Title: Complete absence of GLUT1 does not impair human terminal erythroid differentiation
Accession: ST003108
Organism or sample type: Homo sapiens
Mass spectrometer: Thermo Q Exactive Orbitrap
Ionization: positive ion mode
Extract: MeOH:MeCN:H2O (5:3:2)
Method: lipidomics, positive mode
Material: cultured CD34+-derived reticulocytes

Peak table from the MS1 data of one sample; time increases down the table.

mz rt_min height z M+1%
380.256 1.46 4.9e6 1 20
264.269 1.46 1.1e6 1 18
542.426 1.46 4.8e5 - -
299.258 1.46 3.4e5 1 20
341.305 1.46 2.0e5 - -
498.400 1.49 6.5e5 - -
362.245 1.49 3.4e5 1 21
402.238 1.49 3.0e5 1 19
387.289 1.49 2.2e5 1 29
332.331 1.51 6.5e6 1 25
454.374 1.51 7.1e5 - -
200.059 1.51 3.1e5 - -
526.361 1.51 2.8e5 2 70
223.064 1.51 2.6e5 - -
227.223 1.53 1.5e6 1 13
410.347 1.53 7.3e5 - -
297.082 1.53 3.9e5 - -
640.345 1.53 3.5e5 - -
339.289 1.53 3.0e5 - -
526.293 1.53 2.8e5 1 35
541.351 1.53 2.4e5 - -
482.324 1.53 1.7e5 - -
242.284 1.55 5.7e6 1 17
502.293 1.55 3.3e6 1 28
361.274 1.55 2.8e5 - -
1051.715 1.55 1.7e5 1 61
520.340 1.57 1.4e6 1 28
258.279 1.57 1.3e6 1 18
389.305 1.57 2.4e5 - -
382.272 1.60 6.3e5 1 21
400.342 1.62 6.6e6 1 25
281.295 1.62 1.2e6 - -
528.308 1.62 6.0e5 - -
314.342 1.62 2.2e5 - -
300.290 1.64 1.6e5 - -
618.400 1.66 1.8e6 - -
328.321 1.66 1.1e6 - -
650.403 1.66 2.2e5 - -
284.331 1.68 1.1e6 1 21
466.293 1.68 5.8e5 - -
